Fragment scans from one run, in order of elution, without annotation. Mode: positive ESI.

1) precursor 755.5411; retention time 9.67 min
Mz = np.array([103.0804, 117.0941, 133.0858, 147.0867, 147.1061, 177.1160, 184.0746, 185.0786, 187.1335, 191.1303, 205.1455, 213.1119, 271.1511, 292.1823, 295.1095, 295.1473, 361.2726, 362.2744, 392.2834, 395.2700, 417.2418, 505.2884, 571.4793, 611.5381, 612.5458, 613.5102, 635.3853, 695.4683, 696.4737, 728.5161, 752.5484, 753.4877, 753.5540, 755.5375])
y = np.array([8, 5, 6, 4, 6, 9, 100, 5, 3, 7, 7, 3, 4, 3, 5, 11, 15, 7, 4, 4, 3, 4, 4, 12, 5, 6, 3, 13, 3, 7, 3, 4, 9, 14])

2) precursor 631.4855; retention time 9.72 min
Mz = np.array([107.0882, 115.0706, 122.1139, 178.1033, 195.0966, 235.1523, 239.0925, 280.2497, 285.0172, 295.1149, 297.1532, 321.2397, 322.2435, 333.2372, 334.2430, 343.2206, 353.1936, 389.3319, 394.2994, 427.1642, 477.2830, 555.3069, 629.5067, 631.4811])
y = np.array([6, 6, 6, 6, 6, 6, 7, 6, 6, 8, 5, 67, 24, 100, 34, 6, 6, 6, 5, 7, 5, 6, 7, 31])

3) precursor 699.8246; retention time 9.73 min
Mz = np.array([89.0656, 101.0644, 103.0801, 109.0830, 117.0568, 133.0896, 147.1021, 157.1296, 158.1349, 159.1350, 175.1362, 177.1120, 184.0741, 189.1480, 199.0979, 213.1134, 215.1589, 229.1441, 235.1524, 247.1848, 260.1679, 283.1708, 291.2142, 309.2593, 311.1390, 311.2575, 337.2743, 338.2749, 349.2428, 360.3232, 493.2941, 631.4871, 649.4699, 696.4817, 697.4536, 697.4969])
y = np.array([9, 6, 5, 6, 6, 18, 4, 6, 4, 8, 18, 16, 100, 5, 5, 6, 5, 8, 6, 4, 5, 4, 5, 4, 4, 11, 18, 5, 4, 9, 4, 4, 5, 5, 5, 5])

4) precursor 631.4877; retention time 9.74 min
Mz = np.array([95.0948, 205.1483, 209.1167, 243.1190, 264.2652, 321.2371, 322.2438, 333.2379, 334.2070, 334.2418, 631.4846])
y = np.array([4, 3, 5, 5, 6, 54, 5, 100, 4, 9, 24])

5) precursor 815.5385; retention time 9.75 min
Mz = np.array([103.0783, 120.9692, 131.0716, 131.1112, 133.0886, 146.9845, 147.1053, 151.0935, 154.0556, 159.1423, 164.0084, 177.1132, 184.0739, 185.0746, 191.1302, 193.1487, 205.1448, 235.1494, 267.1851, 279.2689, 355.1634, 370.2320, 373.2131, 433.2254, 632.4963, 638.6091, 651.5433, 673.5124, 674.5238, 753.4905, 755.4786, 755.5284, 773.5118, 804.5576, 813.5439, 813.5904])
y = np.array([13, 4, 4, 6, 11, 9, 25, 4, 4, 4, 18, 17, 100, 5, 5, 5, 12, 8, 4, 5, 4, 4, 5, 4, 4, 4, 8, 5, 8, 10, 6, 4, 4, 5, 4, 4])

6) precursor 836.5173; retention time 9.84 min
Mz = np.array([86.0990, 89.0629, 127.0758, 129.0769, 131.1090, 133.0885, 146.9833, 147.1057, 159.1396, 175.0948, 177.1079, 184.0742, 187.1346, 191.1266, 195.1461, 205.1481, 207.9968, 209.1280, 249.1645, 250.1745, 277.1979, 301.2964, 307.2041, 315.1749, 321.2295, 355.2049, 373.2242, 377.1720, 385.2617, 652.5439, 768.4913, 769.4918, 770.4884, 778.6025, 804.5388, 833.5897])
y = np.array([9, 18, 6, 7, 7, 64, 7, 16, 7, 9, 11, 100, 6, 27, 6, 10, 15, 7, 10, 9, 10, 7, 8, 6, 7, 6, 6, 7, 7, 7, 30, 8, 6, 7, 6, 6])

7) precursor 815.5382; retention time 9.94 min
Mz = np.array([111.1214, 115.0788, 120.9704, 133.0857, 143.1085, 146.9854, 147.1021, 161.1188, 164.0093, 167.9806, 177.1145, 184.0749, 185.0750, 191.1256, 195.1043, 205.1413, 219.1609, 235.1566, 271.1480, 274.2711, 279.1879, 319.2536, 389.2514, 439.1900, 563.3422, 673.5035, 674.5195, 695.4313, 709.4556, 753.4868, 754.4902, 754.5502, 771.4782, 812.5117, 812.5899, 813.4941])
y = np.array([8, 8, 7, 10, 8, 17, 7, 12, 12, 9, 21, 100, 8, 25, 7, 11, 10, 10, 7, 7, 7, 7, 7, 7, 12, 21, 9, 6, 7, 8, 8, 7, 17, 9, 9, 9])

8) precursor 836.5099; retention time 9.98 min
Mz = np.array([87.0532, 89.0645, 101.0991, 133.0913, 135.0061, 146.9798, 157.1027, 160.1488, 175.1376, 177.1105, 184.0716, 185.0717, 191.1245, 195.0954, 195.1339, 205.1436, 207.9976, 213.1115, 216.9202, 221.0830, 225.1137, 235.1544, 245.1328, 252.1836, 253.8800, 271.1546, 289.2289, 324.2215, 417.2509, 478.2922, 768.5013, 769.4700, 770.5115, 779.4726, 780.5644, 833.6013])
y = np.array([4, 9, 4, 11, 5, 6, 8, 4, 5, 6, 100, 9, 5, 4, 4, 10, 4, 10, 6, 6, 6, 6, 7, 6, 5, 4, 4, 5, 9, 4, 12, 9, 4, 4, 5, 7])

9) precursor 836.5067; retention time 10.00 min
Mz = np.array([117.0971, 147.1070, 175.1348, 177.1119, 184.0740, 185.0781, 191.1259, 193.0753, 205.1432, 207.9979, 215.1413, 218.9245, 226.9527, 233.1513, 235.1464, 237.1044, 237.1654, 247.1935, 249.1660, 261.2100, 265.1986, 277.1921, 292.1643, 338.2422, 373.2229, 389.2410, 437.8038, 447.2937, 768.4851, 769.4943, 780.5003, 805.5369, 832.5560, 832.6013, 834.6209, 836.5094])
y = np.array([6, 12, 6, 17, 100, 12, 19, 6, 8, 6, 6, 6, 7, 7, 7, 7, 6, 7, 11, 6, 7, 6, 6, 6, 6, 8, 6, 6, 20, 15, 6, 7, 6, 11, 9, 28])

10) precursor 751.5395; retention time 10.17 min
Mz = np.array([86.1017, 89.0659, 95.0890, 99.0845, 101.0636, 107.0896, 109.1051, 117.0962, 119.0898, 120.9715, 121.1046, 131.0864, 133.0899, 146.9841, 147.1109, 164.0092, 164.9957, 175.1353, 177.1133, 184.0740, 191.1314, 213.1103, 361.2747, 362.2792, 387.2851, 390.2734, 439.2247, 549.4849, 550.4871, 571.4689, 572.4738, 607.4995, 611.5339, 695.4607, 696.4717, 705.4813])
y = np.array([9, 9, 6, 5, 7, 5, 6, 7, 6, 5, 6, 5, 11, 100, 5, 8, 5, 5, 6, 15, 5, 6, 23, 8, 10, 5, 5, 45, 9, 59, 16, 6, 7, 25, 6, 7])

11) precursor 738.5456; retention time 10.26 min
Mz = np.array([132.1062, 133.0899, 137.0965, 146.9840, 153.0539, 159.1404, 176.0694, 177.1157, 184.0735, 185.0759, 187.1152, 197.1204, 223.1440, 227.1291, 237.1062, 249.1619, 270.9730, 287.6855, 295.1497, 307.2206, 323.1406, 333.1849, 337.1720, 338.3337, 351.1386, 359.2360, 363.2073, 384.1701, 396.9173, 418.1778, 431.2556, 468.7799, 505.3370, 563.3636, 735.3687, 738.5458])
y = np.array([6, 12, 8, 7, 7, 8, 9, 6, 25, 12, 7, 11, 7, 7, 13, 10, 6, 6, 9, 6, 6, 6, 6, 6, 7, 7, 9, 6, 6, 8, 6, 7, 9, 8, 9, 100])

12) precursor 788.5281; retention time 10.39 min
Mz = np.array([99.0855, 103.0782, 115.0787, 117.1000, 125.1374, 157.1010, 157.1225, 161.1194, 164.0094, 184.0752, 184.1087, 185.0747, 186.0798, 191.1309, 192.1339, 193.0939, 217.1196, 226.9538, 233.1872, 267.1660, 297.1951, 321.2312, 469.2260, 551.3024, 645.9198, 650.5219, 651.5256, 753.4980, 784.2048, 784.5909, 785.4123, 785.5900, 786.4222, 786.5389, 786.6000, 788.5247])
y = np.array([6, 8, 13, 5, 6, 5, 11, 5, 8, 100, 5, 7, 7, 5, 5, 5, 5, 11, 5, 5, 5, 6, 5, 7, 5, 5, 13, 10, 5, 10, 9, 6, 6, 7, 16, 13])

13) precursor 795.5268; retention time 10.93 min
Mz = np.array([99.0855, 115.0793, 146.9847, 157.1232, 158.0941, 158.9674, 165.1052, 177.1168, 184.0741, 213.1120, 226.9540, 270.9735, 380.2527, 389.2311, 411.2508, 439.2305, 651.5351, 652.5364, 656.6000, 657.5964, 659.5218, 660.5260, 661.5272, 662.6077, 663.6054, 669.4583, 670.4483, 725.5532, 726.5589, 728.5224, 729.5231, 730.5182, 791.5799, 792.5590, 793.5414, 795.5278])
y = np.array([8, 5, 5, 6, 5, 6, 7, 5, 20, 5, 10, 6, 5, 5, 5, 5, 10, 12, 9, 6, 100, 38, 11, 14, 7, 8, 5, 10, 5, 66, 30, 5, 5, 8, 13, 28])

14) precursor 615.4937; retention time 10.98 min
Mz = np.array([109.1088, 135.0016, 155.1381, 175.0444, 184.8905, 197.0785, 226.9527, 253.0853, 264.2691, 267.0922, 309.1262, 309.1744, 324.2066, 329.1543, 333.2019, 390.2532, 557.4601, 560.4871, 613.4755, 615.4911])
y = np.array([5, 14, 5, 10, 5, 5, 6, 5, 6, 5, 6, 6, 5, 5, 5, 5, 6, 5, 27, 100])

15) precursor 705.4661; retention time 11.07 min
Mz = np.array([86.1041, 123.0474, 158.9645, 175.0333, 184.0760, 185.0809, 195.0704, 211.0336, 215.0496, 226.9528, 227.9572, 251.0884, 253.1326, 255.1205, 263.1223, 294.9360, 295.1518, 298.0197, 301.2029, 309.1396, 331.0531, 335.1427, 341.1567, 343.1731, 422.2447, 500.2909, 607.3899, 635.5712, 637.4800, 637.5728, 638.4839, 639.4869, 643.4127, 663.4487, 664.4476, 685.4090])
y = np.array([5, 6, 9, 5, 100, 7, 6, 5, 5, 19, 6, 5, 5, 5, 8, 6, 6, 9, 5, 5, 5, 6, 6, 5, 5, 6, 8, 10, 53, 8, 18, 15, 5, 9, 5, 5])

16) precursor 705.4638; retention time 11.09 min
Mz = np.array([113.0640, 145.0879, 184.0731, 239.1151, 294.9239, 296.9973, 323.1915, 385.2693, 410.2176, 506.4006, 557.3185, 607.3949, 637.4850, 638.4967, 663.4578])
y = np.array([6, 6, 100, 6, 6, 5, 6, 6, 5, 5, 5, 7, 54, 16, 9])

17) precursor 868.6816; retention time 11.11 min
Mz = np.array([90.9804, 100.0817, 123.1266, 124.0774, 135.0063, 147.1019, 158.1286, 158.9700, 162.1256, 177.0689, 184.0735, 194.1187, 226.9520, 227.0153, 237.1027, 255.1177, 307.0960, 313.2502, 362.2357, 379.2010, 412.8915, 417.2565, 418.9405, 428.2810, 429.2768, 448.9240, 505.3104, 621.4819, 622.4718, 641.6263, 670.4431, 728.5180, 745.4672, 804.5408, 865.4971, 868.6823])
y = np.array([6, 6, 7, 7, 7, 11, 11, 6, 5, 6, 6, 5, 31, 7, 6, 5, 6, 7, 6, 6, 5, 8, 6, 6, 6, 6, 5, 10, 11, 6, 6, 6, 14, 25, 6, 100])

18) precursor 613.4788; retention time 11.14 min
Mz = np.array([89.0670, 99.0816, 124.0514, 135.0024, 153.0909, 161.1380, 164.0832, 180.9501, 181.0888, 189.0505, 205.1146, 235.0508, 237.1062, 239.1229, 245.0705, 267.1202, 273.1112, 277.1103, 277.1433, 283.2539, 310.1305, 325.1654, 341.1549, 342.1463, 352.1335, 443.3447, 613.4816])
y = np.array([4, 3, 3, 10, 5, 3, 3, 3, 5, 3, 4, 3, 4, 3, 4, 5, 3, 3, 3, 8, 3, 5, 4, 4, 3, 3, 100])

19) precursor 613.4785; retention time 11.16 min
Mz = np.array([109.1073, 118.0985, 135.0027, 136.0236, 145.0231, 162.0759, 177.0891, 179.0688, 182.9672, 183.0622, 197.0895, 207.1252, 217.0773, 223.1189, 226.9546, 237.1107, 243.1934, 255.1236, 264.2455, 269.0264, 270.9796, 283.2401, 283.2701, 295.1533, 297.1386, 308.1524, 309.1043, 310.3071, 311.3020, 323.1667, 341.1572, 349.1825, 355.2239, 611.3013, 611.5858, 613.4821])
y = np.array([3, 4, 10, 2, 2, 3, 2, 3, 2, 3, 3, 3, 3, 2, 4, 3, 3, 3, 2, 2, 6, 3, 5, 4, 3, 3, 3, 3, 3, 3, 2, 3, 3, 3, 3, 100])

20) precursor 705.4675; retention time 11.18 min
Mz = np.array([101.1041, 125.0134, 165.0544, 175.0278, 184.0725, 186.0816, 205.1294, 234.0726, 237.1351, 249.0850, 263.2532, 285.1635, 301.0988, 307.1159, 309.1641, 311.1466, 335.2585, 337.2622, 357.2379, 359.2522, 360.2531, 362.9109, 376.9294, 390.0474, 393.2061, 455.2690, 495.2533, 547.3507, 573.2980, 637.3735, 637.4761, 638.4800, 639.4829, 640.5041, 703.5818, 705.4729])
y = np.array([3, 3, 4, 3, 63, 3, 4, 3, 3, 3, 3, 3, 3, 4, 5, 3, 8, 5, 3, 6, 5, 3, 3, 3, 3, 5, 3, 3, 3, 4, 100, 53, 12, 3, 3, 5])

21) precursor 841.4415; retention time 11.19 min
Mz = np.array([90.9806, 115.0767, 117.0014, 144.0766, 147.1016, 158.9650, 159.9667, 173.1245, 175.1294, 197.0735, 217.1148, 226.9505, 227.0231, 227.9585, 253.1153, 281.2260, 294.1669, 301.1343, 301.2232, 309.1636, 342.1562, 351.1289, 431.7833, 457.2274, 464.9305, 467.2986, 491.2814, 498.3073, 515.5012, 637.4571, 638.4768, 698.5591, 701.2714, 838.6782, 839.7042])
y = np.array([12, 6, 5, 5, 5, 44, 6, 5, 9, 5, 6, 100, 5, 6, 6, 8, 5, 5, 5, 5, 6, 5, 5, 5, 5, 5, 5, 6, 5, 5, 8, 6, 6, 6, 5])

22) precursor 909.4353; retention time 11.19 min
Mz = np.array([90.9823, 137.0608, 147.1052, 158.9646, 161.0271, 162.0157, 204.1703, 226.9527, 228.9575, 267.1232, 271.9721, 294.9370, 362.9073, 429.2075, 430.9090, 440.2739, 509.2309, 627.4991, 637.4592, 638.4986, 775.2422, 840.6439])
y = np.array([6, 6, 7, 17, 5, 6, 5, 100, 8, 7, 5, 24, 5, 6, 5, 5, 5, 6, 10, 6, 5, 9])

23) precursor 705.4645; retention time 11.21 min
Mz = np.array([135.0072, 158.9653, 160.0336, 184.0738, 187.0387, 226.9465, 283.1553, 284.9666, 289.1176, 289.1803, 303.2242, 323.1861, 335.2243, 335.2482, 349.1577, 367.2026, 403.2044, 463.2327, 495.2737, 551.3218, 607.3718, 637.3779, 637.4755, 638.4724, 639.4854, 646.3701, 663.4376, 702.3773, 702.5781])
y = np.array([5, 5, 5, 78, 6, 11, 5, 6, 5, 5, 5, 7, 4, 6, 6, 6, 4, 5, 10, 7, 7, 5, 100, 43, 13, 6, 6, 7, 6])

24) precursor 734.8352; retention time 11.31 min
Mz = np.array([101.0661, 120.1002, 123.0439, 132.1062, 148.0353, 169.0514, 175.1364, 184.0373, 184.0751, 191.0638, 197.0769, 226.9500, 235.1347, 235.1708, 245.1572, 247.0170, 263.2348, 273.1807, 281.2047, 289.0958, 294.9279, 301.1554, 315.1637, 333.2319, 335.1754, 351.1634, 389.2456, 446.3106, 497.2952, 505.3405, 603.5007, 663.4840, 731.5507, 732.5315, 732.5735])
y = np.array([7, 6, 6, 5, 5, 6, 8, 5, 100, 5, 8, 9, 5, 5, 8, 5, 5, 7, 5, 5, 6, 5, 6, 6, 5, 5, 9, 5, 7, 7, 6, 7, 6, 9, 11])

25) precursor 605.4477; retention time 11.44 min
Mz = np.array([81.0781, 95.0898, 102.0956, 123.0442, 158.9642, 165.0921, 194.0913, 195.0988, 200.9362, 239.0927, 251.1281, 261.0809, 295.1656, 323.1874, 325.2106, 345.1639, 362.1572, 515.4587, 602.3660, 605.4557])
y = np.array([6, 5, 5, 5, 6, 5, 4, 7, 4, 7, 7, 4, 4, 5, 17, 4, 5, 4, 4, 100])

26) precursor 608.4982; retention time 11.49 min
Mz = np.array([135.0078, 147.0044, 156.0785, 177.1293, 181.0939, 181.1190, 183.0973, 191.0642, 194.0958, 195.0646, 203.1508, 226.9603, 254.1383, 265.1051, 268.9704, 270.9850, 283.1349, 283.2653, 319.0497, 328.2646, 365.2196, 479.2666, 605.4002, 605.4607, 606.4617, 608.5042])
y = np.array([5, 6, 5, 5, 5, 6, 6, 5, 6, 5, 6, 6, 5, 6, 5, 16, 6, 6, 6, 11, 6, 6, 5, 32, 28, 100])

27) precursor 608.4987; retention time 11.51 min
Mz = np.array([121.0566, 135.0076, 177.0568, 193.0862, 194.0845, 209.0794, 219.0291, 223.0951, 226.9497, 235.1295, 240.1378, 270.9760, 283.2639, 303.2348, 306.2691, 328.2575, 329.2639, 349.1701, 378.2023, 381.1905, 387.2045, 421.1843, 506.3340, 605.4539, 606.4286, 606.4579, 608.4990])
y = np.array([3, 4, 3, 4, 3, 5, 4, 6, 3, 3, 3, 4, 9, 4, 4, 5, 10, 3, 4, 3, 4, 3, 4, 6, 7, 8, 100])

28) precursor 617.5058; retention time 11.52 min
Mz = np.array([135.0087, 164.0855, 167.1094, 173.1144, 205.0429, 207.0949, 237.1083, 253.1539, 259.0909, 277.1412, 295.1559, 311.1529, 343.2146, 403.3239, 416.1832, 416.3916, 419.2052, 419.2783, 504.4290, 615.4741, 615.5190, 615.5861, 617.5114])
y = np.array([6, 12, 6, 6, 6, 7, 8, 7, 6, 7, 6, 7, 6, 6, 6, 6, 6, 6, 6, 12, 14, 11, 100])

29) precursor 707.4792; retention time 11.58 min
Mz = np.array([90.9833, 103.0871, 123.1067, 149.0187, 175.1449, 184.0765, 185.0834, 197.0789, 203.1217, 226.9561, 232.1196, 233.1219, 321.2021, 331.1775, 359.2035, 370.2338, 380.2999, 381.1854, 389.1557, 423.2221, 434.2021, 447.3450, 457.1968, 527.2596, 529.4236, 545.5021, 563.1340, 639.3417, 639.4047, 639.5003, 640.5013, 641.4999, 644.0649, 664.4577, 671.3981, 673.6486])
y = np.array([9, 6, 6, 6, 8, 34, 5, 5, 5, 7, 5, 5, 6, 6, 6, 6, 7, 5, 6, 6, 5, 6, 7, 6, 6, 6, 5, 5, 7, 100, 46, 11, 5, 5, 6, 7])

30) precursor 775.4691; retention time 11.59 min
Mz = np.array([103.0710, 120.0056, 133.1054, 137.0938, 155.0719, 158.9694, 179.0721, 191.1689, 203.1896, 226.9507, 300.9203, 323.1474, 349.1579, 399.1405, 414.2352, 455.9977, 502.2498, 519.2102, 632.5492, 639.4954, 640.5001, 641.2370, 641.4792, 641.5308, 732.5255])
y = np.array([8, 7, 6, 6, 6, 6, 7, 6, 9, 11, 6, 6, 10, 7, 6, 6, 6, 6, 6, 100, 43, 6, 7, 6, 10])

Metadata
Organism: Mus musculus
Instrument: maXis 4G
This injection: material: feces; treatment: PLT bile acid gavage; extract: methanol-water (7:3)
Dataset: Bile acids gavage experiment
Repository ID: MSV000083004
